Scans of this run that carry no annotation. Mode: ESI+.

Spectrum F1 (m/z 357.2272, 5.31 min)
strong (>30%): 357.2271 163.0749
medium (5-30%): 105.0320 113.0952 343.2071 221.1182 189.1116 95.0817 155.1025 321.2397 97.0992 148.0872 125.0960 166.0846

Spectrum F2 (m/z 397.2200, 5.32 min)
strong (>30%): 397.2177 197.1203
medium (5-30%): 209.1139 379.3296 380.2518 325.1385 378.2275 379.2476 164.0804 95.0469 167.1271 183.1410 197.0813 345.7091

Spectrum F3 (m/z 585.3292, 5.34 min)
strong (>30%): 227.1265 585.3372 553.3420 427.2292 583.3116 401.2107 107.0819 567.3102 213.1151 153.0926 95.0488 143.1091 173.1302 345.1771

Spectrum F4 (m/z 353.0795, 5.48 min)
strong (>30%): 353.0816
medium (5-30%): 133.1019 336.1957 99.0416 337.2649 168.1490 151.0361 149.0565 156.0634 127.1050 165.1313 193.9905 335.1760 121.0650

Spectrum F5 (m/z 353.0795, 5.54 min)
strong (>30%): 353.0797 335.1871 351.2160
medium (5-30%): 141.0915 145.0658 191.1081 179.0724 161.0620 121.0697 127.0704 103.0741 179.1133 226.1430 151.0973

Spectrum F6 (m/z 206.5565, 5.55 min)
strong (>30%): 105.0336 197.0110 178.9980 186.0527 189.1675 180.0020 199.0202 94.0650 130.1713 195.0512 204.0546 196.0103 198.0170 138.0176

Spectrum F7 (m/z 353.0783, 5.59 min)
strong (>30%): 351.2150 351.2446 353.0773 335.1805 171.1178 189.1151 85.0638 257.1954 313.2310 287.2459 218.1258 236.1196 317.2580 334.3026

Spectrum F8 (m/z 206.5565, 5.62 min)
strong (>30%): 105.0321 195.0493 197.0092
medium (5-30%): 165.1147 152.0735 189.1288 199.0675 149.0296 204.0513 106.0367 115.0711 160.9961 179.0205 161.0970

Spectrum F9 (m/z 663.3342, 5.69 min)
strong (>30%): 663.3341
medium (5-30%): 661.3806 337.1028 227.1280 338.1094 475.2305 249.1090 353.0747 349.2035 365.1857 437.2157 625.3655 171.0974 235.1320

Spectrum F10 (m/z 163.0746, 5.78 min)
strong (>30%): 163.0729
medium (5-30%): 119.0477 105.0309 106.0353 95.0603 144.1154 127.0757 109.0719

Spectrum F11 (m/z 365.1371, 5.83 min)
strong (>30%): 365.1386
medium (5-30%): 311.1624 123.1161 143.0698 334.1501 348.2253 139.0891 126.0939 347.2201 279.1974 325.6548 345.2398 163.0762 350.0432

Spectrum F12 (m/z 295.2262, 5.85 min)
strong (>30%): 295.2219 277.2138 277.1752 279.2312 279.0914 293.2116 179.1417 249.2249
medium (5-30%): 139.1203 167.1580 176.8792 141.1268 266.2222 119.0880

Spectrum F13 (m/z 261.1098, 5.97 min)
strong (>30%): 261.1112
medium (5-30%): 259.2748 177.1644 243.1271 118.0606 203.1095 208.0774 244.1045 166.0954 225.1510 189.1806 185.1122 218.0817 227.1719

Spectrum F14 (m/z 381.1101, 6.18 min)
strong (>30%): 381.1108
medium (5-30%): 212.1345 278.1223 224.2068 195.1213 338.1519 250.1482 101.1136 195.0993 231.1291 221.1308 296.2228 333.2387 139.8356

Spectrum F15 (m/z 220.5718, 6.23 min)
strong (>30%): 105.0317 163.0725 209.0657 121.0712
medium (5-30%): 197.0118 215.0207 160.9886 183.0683 179.0004 92.9001 85.0858 203.0898 146.1005 106.0354

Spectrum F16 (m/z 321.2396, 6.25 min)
strong (>30%): 321.2401
medium (5-30%): 281.2485 179.1144 230.1597 122.1034 179.1794 157.1152 153.1218 111.1147 197.1507 145.1004 246.2308 263.2358 125.0623

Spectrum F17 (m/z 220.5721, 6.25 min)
strong (>30%): 215.0241 209.0614 160.9948 171.0480 163.0790 151.1506 121.0994 135.0442 137.1312 197.0126 179.0039 105.0337 107.0406 198.0141

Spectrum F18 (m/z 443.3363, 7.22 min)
strong (>30%): 443.3384
medium (5-30%): 179.0684 340.2091
weak (<5%): 161.0911 133.1032 225.1613 389.1685 225.0826 191.1049 441.3632 83.0500 441.3158 315.0947 162.0749

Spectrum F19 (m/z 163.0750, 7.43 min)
strong (>30%): 163.0772 105.0308 124.0884 104.9858 86.9368
medium (5-30%): 135.1182 106.0353

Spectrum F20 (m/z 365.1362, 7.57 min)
strong (>30%): 365.1379
medium (5-30%): 347.3170
weak (<5%): 301.2823 239.2407 319.2964 179.1306 224.1293 109.1010 149.1291 226.2622 97.0985 141.0228 198.2270 165.1234

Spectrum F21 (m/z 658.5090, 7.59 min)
strong (>30%): 658.5060 337.1060 656.4528 151.0748
medium (5-30%): 117.0921 335.1931 641.4873 115.0710 133.0846 347.2638 338.1058 453.3383 655.4345 166.0979

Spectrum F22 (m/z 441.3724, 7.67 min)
strong (>30%): 423.3630 439.3184 137.1306 405.3509 441.3742 95.0858 123.1169 217.1913 205.1945 219.1735 422.3524 191.1812 139.1172 227.1781

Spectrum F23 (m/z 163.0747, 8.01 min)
strong (>30%): 163.0725
medium (5-30%): 105.0325 118.9632 115.9622

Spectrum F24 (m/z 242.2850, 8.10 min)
strong (>30%): 242.2856
medium (5-30%): 171.0691 126.9727 225.1544 197.1930 99.0455 181.1183 206.8466 234.2646 232.9976 225.1126 233.2070 224.1057 237.0996

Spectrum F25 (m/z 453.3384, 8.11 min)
strong (>30%): 453.3379 451.3445 427.3721
medium (5-30%): 121.0997 135.1230 351.2121 451.4278 95.0855 177.1730 201.1666 407.3419 164.1518 317.1061 139.0727

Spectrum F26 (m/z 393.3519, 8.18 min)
strong (>30%): 393.3528 377.3275 147.1139 139.1488 195.1207 177.1091 113.1347 311.2466 105.0694 169.1039 171.0014 83.0862 133.0994 211.1519

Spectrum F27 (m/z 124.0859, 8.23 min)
strong (>30%): 124.0859
medium (5-30%): 86.0457 99.0810

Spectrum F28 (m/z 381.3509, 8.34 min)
strong (>30%): 381.3544 127.0728 338.3431
medium (5-30%): 175.1804 145.0969 145.1170 165.1617 111.1159 174.1479 272.9680 109.1011 189.0003 251.1015 121.1041

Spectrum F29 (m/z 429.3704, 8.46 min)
strong (>30%): 427.3617 429.3714 412.3684 97.0631 411.3656 188.1102 131.0910 301.2826 196.9665 233.2307 247.2480 181.1018 347.3254 155.1034

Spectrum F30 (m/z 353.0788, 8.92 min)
strong (>30%): 351.2130 333.1965 353.0778 351.1819 338.2579 101.0597
medium (5-30%): 351.1114 351.2657 152.0956 197.1371 162.0548 322.9843 337.2058 283.1138

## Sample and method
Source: Homo sapiens
Instrument: maXis
Preparation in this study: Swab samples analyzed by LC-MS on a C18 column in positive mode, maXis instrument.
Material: skin swab, nose
Method: C18 column, positive mode, maXis
Data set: Surferbiome London
Repository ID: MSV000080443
